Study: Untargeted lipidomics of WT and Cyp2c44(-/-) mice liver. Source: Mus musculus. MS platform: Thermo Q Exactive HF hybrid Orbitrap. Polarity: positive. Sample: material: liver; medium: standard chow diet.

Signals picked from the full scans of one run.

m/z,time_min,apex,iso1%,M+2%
823.749,9.95,1.4e6,-,-
211.936,9.95,1.1e6,-,-
218.189,9.96,7.4e6,-,-
218.195,9.96,5.5e6,-,-
218.439,9.96,4.4e6,-,-
794.725,9.96,4.1e6,51,22
218.446,9.96,3.3e6,-,-
873.262,9.96,2.2e6,-,-
1051.915,9.98,4.9e6,67,-
922.873,9.98,3.4e6,-,-
866.420,9.98,2.9e6,-,-
879.194,9.98,2.6e6,60,-
867.412,9.98,1.8e6,-,-
915.883,9.98,1.6e6,70,-
929.770,9.98,1.4e6,-,-
300.985,9.98,1.3e6,-,-
1025.898,9.99,4.2e6,54,-
962.816,10.01,8.1e6,71,-
231.196,10.01,5.6e6,-,-
884.844,10.01,4.1e6,68,-
808.741,10.01,3.8e6,-,-
231.203,10.01,3.5e6,-,-
231.447,10.01,3.5e6,-,-
979.842,10.01,2.7e6,-,-
1065.929,10.01,2.5e6,-,-
231.454,10.01,2.3e6,-,-
207.174,10.01,1.9e6,-,-
917.875,10.01,1.9e6,-,-
237.700,10.01,1.4e6,-,-
445.367,10.01,9.8e5,-,-
1295.070,10.01,9.5e5,-,-
237.951,10.01,9.2e5,-,-
1002.848,10.03,5.9e6,65,-
1039.917,10.03,2.1e6,80,-
225.196,10.04,5.6e6,-,-
225.203,10.04,3.9e6,-,-
225.447,10.04,3.5e6,-,-
960.873,10.04,3.5e6,-,-
225.454,10.04,2.5e6,-,-
894.136,10.04,2.2e6,58,-
900.305,10.04,1.6e6,-,-
300.995,10.04,1.5e6,-,-
1079.942,10.06,4.2e6,60,27
874.916,10.06,3.6e6,-,-
601.518,10.06,2.7e6,47,-
881.239,10.07,3.7e6,-,-
869.396,10.07,2.4e6,-,-
842.671,10.07,9.0e5,-,-
218.699,10.09,7.0e6,-,-
218.943,10.09,6.4e6,-,-
829.800,10.09,5.3e6,47,14
218.950,10.09,4.5e6,-,-
868.410,10.09,4.0e6,-,-
575.502,10.09,3.2e6,39,-
854.937,10.09,1.1e6,-,-
774.732,10.09,1.0e6,-,-
1053.931,10.10,8.6e6,69,24
796.742,10.10,3.7e6,61,-
212.189,10.10,2.9e6,-,-
212.195,10.10,2.2e6,-,-
857.759,10.10,2.0e6,-,-
212.439,10.10,1.7e6,-,-
868.848,10.10,1.5e6,-,-
212.446,10.10,1.3e6,-,-
940.829,10.12,6.7e6,79,-
912.876,10.12,5.6e6,50,-
369.351,10.12,3.9e6,28,-
964.830,10.12,2.8e6,87,-
231.700,10.12,1.6e6,-,-
231.951,10.12,1.2e6,-,-
231.707,10.12,1.0e6,-,-
860.846,10.14,8.5e6,54,-
1004.865,10.14,7.1e6,70,-
908.809,10.14,3.7e6,-,-
1067.943,10.14,2.6e6,76,-
966.849,10.14,2.6e6,73,-
524.453,10.14,2.1e6,21,-
232.203,10.14,1.5e6,-,-
232.210,10.14,1.0e6,-,-
906.829,10.15,4.8e6,13,-
225.700,10.15,4.2e6,-,-
225.707,10.15,2.8e6,-,-
225.951,10.15,2.6e6,-,-
300.985,10.15,1.1e6,-,-
603.534,10.17,4.9e6,36,-
219.203,10.18,7.1e6,-,-
219.447,10.18,6.1e6,-,-
219.454,10.18,4.3e6,-,-
1549.380,10.18,1.4e6,118,75
900.874,10.18,1.2e6,-,-
577.518,10.20,8.2e6,47,9
874.857,10.20,2.3e6,55,-
1081.966,10.20,2.3e6,85,-
750.737,10.20,2.3e6,-,-
776.754,10.20,1.9e6,-,-
212.950,10.20,1.3e6,-,-
212.693,10.22,2.8e6,-,-
876.642,10.22,2.3e6,-,-
212.699,10.22,2.1e6,-,-
212.943,10.22,1.7e6,-,-
551.501,10.22,1.3e6,-,-
914.890,10.24,4.6e6,76,-
690.620,10.24,3.6e6,50,-
884.806,10.24,2.4e6,64,-
1501.382,10.24,2.0e6,-,-
430.375,10.24,1.2e6,-,-
834.793,10.25,7.3e6,57,-
848.772,10.25,5.6e6,-,-
936.840,10.25,4.0e6,70,-
886.823,10.25,4.0e6,60,-
910.825,10.25,3.7e6,65,-
968.865,10.25,1.6e6,72,-
692.635,10.26,6.9e6,65,17
838.787,10.26,6.7e6,61,19
1006.878,10.26,4.3e6,74,-
1579.429,10.26,3.7e6,109,-
232.708,10.26,3.0e6,-,-
1341.216,10.26,2.5e6,103,-
232.715,10.26,2.0e6,-,-
232.958,10.26,2.0e6,-,-
1032.893,10.26,1.9e6,86,-
808.775,10.26,1.7e6,75,-
232.966,10.26,1.4e6,-,-
806.798,10.26,1.3e6,-,-
1515.395,10.26,1.0e6,-,-
1553.414,10.27,7.6e6,104,61
226.204,10.27,6.0e6,20,-
226.211,10.27,4.1e6,-,-
1527.397,10.27,4.0e6,118,57
226.455,10.27,3.6e6,-,-
938.854,10.27,2.8e6,62,-
226.462,10.27,2.5e6,-,-
631.565,10.27,1.7e6,-,-
605.549,10.29,2.1e6,-,-
1502.385,10.29,1.3e6,-,-
902.891,10.29,9.1e5,-,-
523.450,10.31,5.1e6,-,-
912.839,10.31,5.0e6,59,-
1008.895,10.31,4.2e6,64,-
219.700,10.31,3.0e6,-,-
804.783,10.31,2.7e6,57,-
219.707,10.31,2.1e6,-,-
219.951,10.31,1.8e6,-,-
219.958,10.31,1.3e6,-,-
830.800,10.31,1.0e6,56,-
383.367,10.31,9.9e5,-,-
429.372,10.32,4.3e6,-,-
970.880,10.32,3.8e6,70,-
778.766,10.32,3.1e6,59,-
1516.397,10.32,1.0e6,-,-
916.908,10.34,2.8e6,69,-
1082.946,10.34,2.4e6,76,34
964.870,10.34,2.3e6,80,-
1065.919,10.34,1.4e6,74,-
1034.911,10.34,1.3e6,79,-
1279.185,10.34,1.0e6,86,-
866.819,10.36,4.2e6,65,-
914.856,10.36,3.4e6,53,14
1305.215,10.36,2.2e6,81,-
815.702,10.36,1.6e6,-,-
996.894,10.36,1.0e6,60,-
940.869,10.37,2.5e6,58,-
563.540,10.37,2.3e6,-,-
1333.319,10.37,2.2e6,-,-
694.651,10.37,2.0e6,51,-
233.212,10.37,1.5e6,-,-
537.523,10.37,1.3e6,-,-
233.219,10.37,1.1e6,-,-
233.463,10.37,1.0e6,-,-
810.792,10.38,4.8e6,61,-
1302.201,10.38,3.9e6,116,51
1583.461,10.38,1.6e6,137,82
1019.953,10.40,5.6e6,81,35
243.211,10.40,2.8e6,22,-
1557.446,10.40,2.7e6,109,60
367.599,10.40,1.8e6,-,-
203.179,10.40,1.4e6,-,-
233.226,10.40,1.3e6,-,-
651.608,10.40,1.1e6,-,-
215.179,10.40,1.0e6,-,-
247.242,10.40,9.6e5,-,-
329.803,10.40,9.6e5,-,-
330.054,10.40,9.3e5,-,-
386.378,10.41,9.3e6,31,-
1300.260,10.41,3.9e6,105,-
1276.190,10.41,3.7e6,79,-
663.455,10.41,2.1e6,49,-
257.226,10.41,2.0e6,-,-
259.242,10.41,1.5e6,-,-
287.273,10.41,1.3e6,-,-
219.211,10.41,1.1e6,-,-
229.195,10.41,1.1e6,-,-
313.289,10.41,1.0e6,-,-
429.408,10.41,9.3e5,-,-
642.619,10.43,8.1e6,50,11
972.896,10.43,4.4e6,67,-
850.826,10.43,9.7e5,-,-
383.367,10.44,7.7e6,31,-
1307.232,10.44,6.6e6,89,46
1127.062,10.44,3.6e6,83,-
419.315,10.44,3.0e6,25,-
806.798,10.44,2.7e6,63,-
1333.247,10.44,2.6e6,110,61
680.482,10.44,2.5e6,47,-
942.887,10.44,2.3e6,64,-
682.651,10.44,2.2e6,-,-
832.814,10.44,1.9e6,69,-
1283.227,10.44,1.4e6,-,-
338.342,10.44,1.4e6,-,-
391.284,10.44,1.3e6,-,-
858.830,10.44,1.1e6,-,-
916.872,10.46,6.6e6,68,-
1012.927,10.46,3.7e6,67,-
894.850,10.46,1.9e6,-,-
433.331,10.46,1.2e6,30,-
656.636,10.46,9.9e5,-,-
591.571,10.47,1.1e6,-,-
968.902,10.47,9.5e5,55,-
565.556,10.49,1.3e6,-,-
1000.928,10.51,1.6e6,67,-
974.912,10.53,4.7e6,67,26
909.870,10.53,3.8e6,-,-
1349.279,10.53,1.6e6,96,-
696.667,10.53,1.4e6,-,-
878.857,10.53,9.6e5,-,-
1323.263,10.54,4.9e6,102,48
948.896,10.54,3.3e6,72,30
944.902,10.54,3.0e6,74,-
670.651,10.54,1.7e6,-,-
860.846,10.54,1.4e6,66,-
461.362,10.54,1.3e6,-,-
918.888,10.56,8.0e6,66,22
1014.944,10.56,3.7e6,74,-
448.350,10.56,3.0e6,-,-
834.830,10.56,2.2e6,59,-
436.254,10.56,1.2e6,-,-
892.872,10.58,9.3e6,64,21
1064.939,10.58,4.5e6,77,-
1090.953,10.58,2.1e6,90,-
896.772,10.59,2.4e6,65,-
1038.923,10.59,1.1e6,69,-
894.757,10.59,1.1e6,60,-
866.856,10.61,5.2e6,60,-
920.773,10.61,4.0e6,68,-
946.787,10.61,1.6e6,65,-
870.757,10.61,1.6e6,63,-
354.285,10.61,1.4e6,-,-
542.464,10.62,9.5e5,-,-
1052.938,10.64,1.3e6,67,-
923.791,10.66,2.8e6,-,-
946.917,10.66,2.5e6,69,-
364.233,10.66,1.0e6,-,-
1042.975,10.66,9.1e5,-,-
1092.968,10.68,4.7e6,75,-
920.903,10.68,2.6e6,65,-
1016.959,10.68,1.6e6,75,-
341.316,10.68,9.1e5,-,-
1049.928,10.70,4.8e6,74,27
793.687,10.70,2.4e6,55,22
418.243,10.70,1.0e6,-,-
922.787,10.75,4.7e6,-,-
1080.968,10.75,1.9e6,80,-
948.802,10.75,1.8e6,55,-
872.772,10.76,7.8e6,61,-
898.787,10.76,3.9e6,58,-
924.801,10.76,2.4e6,59,-
1072.010,10.76,9.8e5,-,-
634.542,10.78,2.4e6,-,-
846.757,10.78,1.9e6,55,-
380.228,10.78,1.4e6,-,-
1064.938,10.80,1.8e6,88,-
420.259,10.80,1.2e6,-,-
1094.983,10.82,7.4e6,82,-
1099.037,10.87,1.7e6,75,-
1125.052,10.87,1.6e6,85,-
783.575,10.89,4.2e6,-,-
637.561,10.89,1.3e6,-,-
635.545,10.89,1.1e6,-,-
1073.021,10.89,1.0e6,69,-
810.602,10.91,5.2e6,-,-
765.528,10.91,2.8e6,-,-
1399.310,10.91,2.3e6,108,58
1092.968,10.91,2.0e6,79,-
785.590,10.91,1.9e6,-,-
904.593,10.91,1.7e6,52,-
613.561,10.91,1.0e6,-,-
639.576,10.91,9.8e5,-,-
740.524,10.92,1.3e6,52,-
684.557,10.92,1.2e6,-,-
807.575,10.96,5.3e6,-,-
768.556,10.96,3.4e6,47,-
792.555,10.96,3.3e6,47,-
638.573,10.96,2.2e6,-,-
791.543,10.96,9.8e5,-,-
784.586,10.98,4.2e6,-,-
612.557,10.98,2.2e6,-,-
662.573,10.98,2.0e6,-,-
832.587,10.98,1.5e6,-,-
1127.067,10.98,1.3e6,-,-
636.557,11.00,3.0e6,-,-
760.586,11.01,9.1e6,43,13
782.571,11.01,8.6e6,-,-
786.602,11.01,6.6e6,49,24
764.524,11.01,5.9e6,-,-
610.542,11.01,3.9e6,-,-
808.584,11.01,3.1e6,44,-
766.537,11.01,2.1e6,-,-
790.539,11.01,1.9e6,-,-
811.606,11.03,2.6e6,-,-
1094.984,11.06,2.9e6,78,-
834.602,11.08,3.4e6,53,-
812.616,11.10,1.6e6,-,-
611.545,11.10,1.5e6,-,-
744.556,11.10,9.8e5,-,-
780.555,11.10,9.7e5,-,-
734.571,11.14,1.1e6,-,-
336.202,11.23,2.3e6,-,-
348.202,11.28,1.5e6,-,-
292.175,11.53,9.5e5,-,-
383.331,11.68,9.8e5,31,-
214.090,11.70,4.0e6,14,-
663.576,11.75,1.0e6,-,-
304.176,11.82,2.0e6,-,-
297.243,11.82,1.3e6,-,-
278.160,11.82,1.2e6,-,-
248.149,11.82,1.0e6,-,-
438.292,11.88,1.8e6,-,-
290.160,11.99,2.4e6,-,-
322.186,11.99,1.8e6,-,-
360.238,11.99,8.8e5,-,-
320.207,12.01,1.3e6,-,-
306.191,12.01,1.3e6,-,-
332.207,12.01,1.1e6,20,-
392.228,12.04,1.9e6,-,-
334.186,12.06,3.7e6,-,-
376.233,12.06,1.7e6,-,-
316.176,12.06,1.2e6,-,-
374.217,12.06,1.0e6,-,-
378.212,12.08,4.1e6,-,-
318.191,12.08,3.4e6,18,-
362.217,12.08,3.3e6,19,-
403.426,12.15,1.3e6,-,-
343.116,12.15,9.5e5,-,-
401.157,12.17,9.2e5,-,-
441.453,12.19,7.1e6,29,-
226.952,12.19,4.5e6,-,-
469.484,12.19,4.1e6,32,-
467.468,12.19,3.3e6,31,-
465.453,12.19,3.0e6,32,-
242.926,12.19,1.4e6,-,-
362.927,12.19,1.4e6,-,-
513.453,12.19,1.4e6,-,-
294.939,12.19,1.1e6,-,-
430.914,12.19,1.0e6,-,-
203.223,12.21,8.2e6,10,-
259.250,12.21,5.3e6,14,-
273.229,12.21,3.7e6,-,-
279.255,12.21,1.7e6,-,-
245.234,12.21,1.5e6,-,-
261.229,12.22,8.5e6,12,-
213.207,12.72,9.3e5,-,-
378.212,14.10,3.1e6,19,-
420.259,14.10,1.0e6,-,-
